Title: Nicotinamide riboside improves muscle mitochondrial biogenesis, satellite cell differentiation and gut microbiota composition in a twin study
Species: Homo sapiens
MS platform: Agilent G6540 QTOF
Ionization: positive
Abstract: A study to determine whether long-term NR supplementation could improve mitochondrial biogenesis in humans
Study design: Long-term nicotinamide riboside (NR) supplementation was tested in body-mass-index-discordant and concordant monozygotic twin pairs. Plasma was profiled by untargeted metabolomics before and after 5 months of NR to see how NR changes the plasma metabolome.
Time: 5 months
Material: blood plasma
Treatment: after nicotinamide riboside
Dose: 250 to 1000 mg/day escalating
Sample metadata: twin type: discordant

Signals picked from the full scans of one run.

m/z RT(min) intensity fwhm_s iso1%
281.194 5.40 4.3e2 10 -
413.266 5.41 1.9e3 20 -
140.068 5.41 1.8e3 20 -
359.125 5.41 1.6e3 20 -
685.436 5.41 1.1e3 20 -
334.136 5.41 6.1e2 10 -
114.056 5.42 6.9e2 9 -
384.347 5.42 5.2e2 9 -
224.098 5.42 4.6e2 3 -
266.222 5.42 4.5e2 11 -
333.301 5.42 3.9e2 19 -
386.124 5.43 9.9e2 16 -
199.101 5.43 6.4e2 14 -
220.031 5.44 2.1e3 10 -
241.129 5.44 8.2e2 3 -
431.164 5.44 7.2e2 9 -
309.228 5.44 5.5e2 6 -
212.146 5.45 9.7e2 11 -
163.059 5.45 7.1e2 11 -
148.043 5.45 3.9e2 2 -
139.049 5.46 5.4e2 10 -
188.103 5.46 4.8e2 4 -
212.177 5.46 4.6e2 14 -
670.273 5.46 4.0e2 12 -
413.084 5.47 1.8e3 10 -
152.071 5.47 1.2e3 3 -
199.128 5.47 9.1e2 5 -
367.143 5.47 8.8e2 12 -
224.095 5.47 4.1e2 5 -
208.133 5.48 6.1e2 12 -
196.123 5.48 4.6e2 6 -
206.061 5.48 4.3e2 9 -
358.309 5.48 4.2e2 6 -
391.343 5.48 3.8e2 5 -
138.057 5.49 7.8e2 15 -
429.054 5.49 4.4e2 7 -
350.325 5.50 1.0e3 5 -
195.074 5.50 7.0e2 4 -
251.184 5.50 6.7e2 15 -
89.060 5.50 4.4e2 6 -
105.073 5.50 4.2e2 13 -
156.948 5.50 4.1e2 6 -
453.398 5.50 4.1e2 16 -
394.166 5.50 3.8e2 2 -
569.379 5.51 5.8e2 12 -
686.433 5.51 4.6e2 4 -
407.329 5.51 4.5e2 6 -
179.126 5.51 4.3e2 9 -
391.103 5.52 1.5e3 9 -
142.097 5.52 7.9e2 10 -
376.299 5.52 7.9e2 5 -
190.108 5.52 6.8e2 5 -
336.311 5.52 6.1e2 12 -
388.354 5.52 4.8e2 6 -
145.050 5.52 4.3e2 10 -
474.186 5.52 4.1e2 16 -
407.075 5.52 4.1e2 9 -
412.088 5.52 4.0e2 15 -
180.087 5.53 2.0e3 12 -
221.026 5.53 1.7e3 14 -
217.104 5.53 4.5e2 4 -
231.083 5.54 6.9e2 18 -
351.328 5.54 4.5e2 9 -
156.113 5.54 4.2e2 9 -
173.128 5.55 1.7e3 4 -
171.186 5.55 4.2e2 9 -
644.497 5.55 3.9e2 20 -
210.160 5.55 3.8e2 7 -
541.449 5.56 4.8e2 5 -
143.081 5.57 1.5e3 2 -
185.959 5.57 7.7e2 2 -
295.000 5.58 1.9e3 4 -
463.979 5.58 1.3e3 2 -
128.017 5.58 8.2e2 3 -
432.120 5.58 5.0e2 4 -
169.097 5.58 4.4e2 9 -
227.153 5.58 4.4e2 6 -
545.029 5.59 1.9e3 2 -
251.037 5.59 1.6e3 2 -
148.004 5.59 1.5e3 4 -
441.997 5.59 1.4e3 3 -
567.012 5.59 1.3e3 2 -
670.044 5.59 1.1e3 2 -
610.974 5.59 8.8e2 2 -
143.048 5.59 8.0e2 2 -
312.325 5.59 5.1e2 6 -
237.973 5.59 4.1e2 3 -
316.983 5.60 1.7e3 4 -
157.134 5.60 6.1e2 5 -
212.103 5.61 1.7e3 2 -
145.075 5.61 5.0e2 22 -
242.220 5.61 4.6e2 7 -
187.058 5.62 7.9e2 4 -
527.433 5.62 7.3e2 20 -
339.155 5.62 6.5e2 2 -
557.442 5.62 4.1e2 9 -
679.512 5.62 4.0e2 6 -
382.379 5.63 1.3e3 7 -
409.371 5.63 4.1e2 15 -
333.300 5.64 4.2e2 17 -
105.043 5.65 7.8e2 5 -
80.947 5.65 5.0e2 4 -
199.129 5.66 1.8e3 8 23
173.079 5.66 1.5e3 5 -
203.054 5.66 1.4e3 2 -
158.964 5.66 1.3e3 5 -
317.055 5.66 1.0e3 7 -
163.115 5.66 9.9e2 3 -
250.177 5.66 9.6e2 5 -
414.268 5.66 5.4e2 3 -
125.032 5.66 5.2e2 5 -
450.319 5.66 4.1e2 7 -
90.976 5.67 1.9e3 3 -
362.926 5.67 1.6e3 4 -
430.913 5.67 1.5e3 2 -
294.938 5.67 1.5e3 3 -
498.900 5.67 1.0e3 2 -
144.063 5.67 9.0e2 2 -
216.922 5.67 5.7e2 4 -
284.910 5.67 4.5e2 4 -
559.518 5.67 4.1e2 4 -
127.049 5.68 4.8e2 2 -
237.166 5.68 4.7e2 4 -
156.110 5.68 4.5e2 7 -
276.194 5.68 4.0e2 9 -
277.089 5.69 1.5e3 3 -
212.146 5.69 9.5e2 21 -
189.123 5.69 9.3e2 3 -
223.154 5.69 6.9e2 2 -
262.129 5.69 5.4e2 3 -
361.017 5.69 4.7e2 6 -
209.136 5.69 4.5e2 7 -
90.935 5.69 3.8e2 9 -
339.038 5.70 6.8e2 7 -
189.087 5.70 4.2e2 4 -
210.162 5.70 4.1e2 5 -
56.049 5.71 1.2e3 5 -
784.530 5.71 7.7e2 7 68
497.426 5.71 5.0e2 7 -
237.171 5.71 4.6e2 7 -
460.111 5.71 4.4e2 3 -
134.966 5.71 4.2e2 9 -
378.322 5.71 3.8e2 6 -
196.126 5.72 6.6e2 12 -
160.097 5.72 4.9e2 7 -
707.492 5.72 4.7e2 4 -
288.290 5.73 1.3e3 65 -
227.174 5.73 9.0e2 18 -
614.483 5.73 8.5e2 16 51
226.159 5.73 6.8e2 35 -
425.367 5.73 4.0e2 11 -
158.154 5.74 8.5e2 12 -
237.232 5.74 5.1e2 6 -
513.417 5.74 3.9e2 20 -
249.156 5.78 2.1e3 2 -
170.033 5.78 8.0e2 4 -
256.175 5.78 5.2e2 9 -
176.041 5.79 1.5e3 3 -
114.066 5.79 1.4e3 4 -
408.368 5.79 1.3e3 35 -
87.055 5.79 9.0e2 2 -
794.527 5.79 8.2e2 2 -
193.143 5.79 7.8e2 13 -
322.286 5.79 4.5e2 13 -
115.050 5.79 4.0e2 3 -
159.113 5.80 8.1e2 4 -
584.473 5.81 7.2e2 31 -
436.343 5.81 3.8e2 3 -
131.162 5.82 4.6e2 7 -
380.336 5.83 1.1e3 24 -
212.103 5.83 1.0e3 3 -
615.488 5.83 5.0e2 14 -
162.075 5.84 4.6e2 11 -
80.948 5.84 3.9e2 9 -
161.091 5.85 1.4e3 2 -
468.389 5.85 1.3e3 109 -
427.388 5.85 1.1e3 3 -
138.058 5.85 7.4e2 6 -
146.081 5.85 6.9e2 4 -
203.103 5.85 6.4e2 11 -
406.105 5.85 5.2e2 5 -
295.211 5.85 5.0e2 14 -
644.496 5.85 4.7e2 9 -
391.342 5.85 4.0e2 15 -
86.060 5.86 1.9e3 2 -
56.049 5.86 1.1e3 6 -
208.133 5.86 5.7e2 11 -
145.076 5.86 5.0e2 5 -
174.124 5.86 4.2e2 17 -
325.203 5.86 3.9e2 4 -
753.505 5.86 3.8e2 3 -
180.086 5.87 9.2e2 9 -
155.081 5.88 6.1e2 29 -
378.327 5.88 4.4e2 4 -
184.143 5.88 4.0e2 8 -
496.420 5.89 1.3e3 27 -
213.124 5.89 7.8e2 4 -
223.154 5.89 4.9e2 14 -
257.223 5.89 3.9e2 8 -
213.143 5.89 3.8e2 5 -
198.088 5.90 1.4e3 4 -
571.459 5.90 5.8e2 9 -
133.079 5.90 5.7e2 6 -
453.394 5.90 5.4e2 9 -
285.298 5.90 5.2e2 10 -
150.113 5.92 7.4e2 33 -
76.039 5.92 6.8e2 4 -
377.326 5.92 6.3e2 17 -
226.180 5.92 6.0e2 12 -
436.337 5.92 5.9e2 9 -
173.078 5.92 3.8e2 7 -
147.113 5.93 1.8e3 2 -
114.055 5.93 5.9e2 9 -
142.097 5.93 5.1e2 10 -
229.197 5.94 5.8e2 10 -
339.037 5.94 4.8e2 9 -
310.311 5.95 2.0e3 45 -
317.057 5.95 9.2e2 6 -
157.133 5.95 5.0e2 7 -
148.097 5.96 1.1e3 3 -
336.319 5.96 5.1e2 11 -
469.392 5.96 4.6e2 24 -
644.489 5.96 4.1e2 4 -
157.170 5.97 1.8e3 23 -
537.532 5.97 9.1e2 12 -
176.103 5.97 9.1e2 5 -
565.567 5.97 5.7e2 25 -
149.023 5.97 5.5e2 10 -
398.372 5.97 4.3e2 4 -
308.294 5.98 8.2e2 23 -
394.164 5.98 7.3e2 4 -
189.088 5.98 6.5e2 6 -
311.313 5.98 5.5e2 31 -
409.371 5.98 4.1e2 11 -
458.094 5.98 3.9e2 3 -
56.049 5.99 2.0e3 4 -
164.029 5.99 1.9e3 3 -
147.076 5.99 1.1e3 3 -
173.090 5.99 7.5e2 4 -
197.128 5.99 4.1e2 8 -
171.076 6.00 7.0e2 13 -
782.512 6.00 5.0e2 2 -
142.947 6.00 4.6e2 5 -
114.055 6.00 4.4e2 5 -
141.066 6.00 4.0e2 23 -
105.042 6.01 4.1e2 6 -
425.366 6.02 5.1e2 15 -
262.252 6.02 4.9e2 7 -
428.381 6.02 4.5e2 9 -
196.146 6.02 3.9e2 9 -
213.196 6.02 3.8e2 7 -
197.089 6.03 1.4e3 4 -
199.128 6.03 6.7e2 11 -
395.357 6.03 6.2e2 16 -
161.092 6.03 4.7e2 16 -
557.441 6.03 3.9e2 6 -
237.169 6.04 5.1e2 15 -
571.464 6.04 4.1e2 7 -
142.097 6.05 5.4e2 9 -
141.102 6.05 4.5e2 21 -
497.425 6.05 4.1e2 10 -
145.076 6.05 4.1e2 12 -
130.159 6.06 2.1e3 26 -
708.506 6.06 6.0e2 6 -
124.039 6.06 4.3e2 5 -
209.135 6.06 4.2e2 7 -
663.453 6.07 1.2e3 30 -
262.129 6.07 9.3e2 3 -
227.173 6.07 6.1e2 7 -
628.498 6.07 4.7e2 34 -
181.135 6.07 4.3e2 9 -
90.935 6.07 3.9e2 15 -
392.291 6.08 8.5e2 6 -
239.149 6.08 7.5e2 7 -
322.285 6.08 6.5e2 9 -
88.076 6.08 4.9e2 2 -
155.117 6.08 4.4e2 13 -
116.071 6.09 8.3e2 4 -
136.111 6.09 7.6e2 10 -
203.113 6.09 5.6e2 4 -
428.383 6.09 5.0e2 9 -
128.082 6.09 4.1e2 10 -
90.055 6.09 3.8e2 12 -
64.016 6.10 2.0e3 15 -
184.145 6.10 1.6e3 8 -
184.072 6.10 1.1e3 7 -
176.103 6.10 4.5e2 9 -
784.526 6.10 4.1e2 7 -
365.343 6.10 3.8e2 4 -
382.379 6.11 1.6e3 10 -
413.267 6.11 6.5e2 7 -
237.170 6.11 6.0e2 9 -
216.968 6.11 5.6e2 12 -
316.321 6.11 4.9e2 21 -
223.217 6.11 4.6e2 10 -
198.160 6.12 1.1e3 6 -
435.321 6.12 7.7e2 24 -
146.080 6.12 7.0e2 3 -
179.127 6.12 6.6e2 4 -
145.097 6.12 5.0e2 7 -
170.130 6.12 4.8e2 4 -
79.989 6.12 3.8e2 5 -
571.459 6.13 5.8e2 10 -
513.417 6.13 5.5e2 11 -
615.486 6.13 4.7e2 8 -
133.076 6.13 4.2e2 10 -
644.493 6.13 4.1e2 9 -
336.324 6.14 6.3e2 9 -
103.051 6.14 5.4e2 9 -
145.985 6.14 5.3e2 30 -
229.198 6.14 4.2e2 13 -
80.947 6.14 3.8e2 10 -
428.336 6.15 5.1e2 35 -
155.082 6.15 4.5e2 8 -
114.055 6.15 3.8e2 5 -
152.038 6.16 1.2e3 3 -
168.123 6.16 8.1e2 10 -
664.457 6.16 7.0e2 26 -
167.013 6.16 5.6e2 17 -
333.300 6.16 4.4e2 29 -
453.400 6.17 5.8e2 12 -
279.158 6.17 5.1e2 5 -
132.101 6.18 1.5e3 22 -
383.398 6.18 9.3e2 21 -
336.317 6.19 6.3e2 10 -
226.162 6.20 5.9e2 5 -
89.060 6.20 5.3e2 4 -
679.510 6.20 4.5e2 20 -
556.440 6.21 1.0e3 7 -
244.191 6.21 7.8e2 21 -
384.401 6.21 5.4e2 6 -
300.108 6.22 1.7e3 2 -
227.175 6.22 9.5e2 10 -
195.186 6.22 4.3e2 17 -
378.322 6.22 4.2e2 3 -
452.394 6.23 1.3e3 112 -
122.054 6.23 8.7e2 10 -
384.347 6.23 8.6e2 12 -
312.326 6.23 6.6e2 15 -
193.145 6.23 5.6e2 5 -
394.169 6.23 5.2e2 5 -
707.493 6.23 4.6e2 8 -
170.127 6.23 4.2e2 5 -
111.055 6.24 6.1e2 8 -
182.984 6.24 4.1e2 9 -
284.295 6.25 1.3e3 27 -
540.450 6.25 6.1e2 12 -
162.077 6.26 1.3e3 4 -
193.142 6.26 9.8e2 13 -
223.988 6.26 9.2e2 4 -
392.291 6.26 7.0e2 5 -
225.135 6.26 6.0e2 9 -
322.288 6.26 5.5e2 6 -
272.233 6.26 4.9e2 27 -
165.112 6.27 5.8e2 8 -
156.113 6.27 5.2e2 9 -
142.095 6.28 9.3e2 6 -
497.429 6.28 4.3e2 4 -
353.074 6.29 7.1e2 4 -
314.085 6.29 6.9e2 2 -
212.142 6.29 6.6e2 5 -
810.528 6.29 5.6e2 4 -
196.148 6.29 5.1e2 5 -
572.232 6.29 4.9e2 3 -
546.026 6.29 4.0e2 4 -
644.490 6.29 3.9e2 10 -
264.120 6.31 2.0e3 4 -
152.032 6.31 1.6e3 3 -
540.235 6.31 8.1e2 4 47
646.085 6.31 5.9e2 3 -
609.193 6.31 5.8e2 2 -
521.123 6.31 4.2e2 3 -
337.110 6.32 2.2e3 2 -
198.127 6.32 2.2e3 72 -
159.149 6.32 2.2e3 3 -
477.162 6.32 2.1e3 4 -
492.128 6.32 2.1e3 2 45
347.064 6.32 2.0e3 3 -
151.048 6.32 1.8e3 4 -
369.047 6.32 1.5e3 5 -
488.131 6.32 1.5e3 2 -
514.108 6.32 1.5e3 3 33
331.092 6.32 1.4e3 4 -
510.115 6.32 1.3e3 2 -
346.057 6.32 1.2e3 2 -
129.066 6.32 1.0e3 4 -
643.272 6.32 7.2e2 4 -
199.127 6.32 6.4e2 9 -
112.039 6.32 6.2e2 13 -
537.097 6.32 5.8e2 3 -
682.159 6.32 5.5e2 3 -
102.055 6.32 4.3e2 2 -
631.177 6.32 4.3e2 3 -
809.523 6.33 1.1e3 4 -
499.143 6.33 8.9e2 4 -
175.083 6.33 6.7e2 3 -
195.185 6.33 4.6e2 24 -
416.145 6.34 6.9e2 12 -
266.223 6.34 6.1e2 12 -
210.161 6.35 6.3e2 20 -
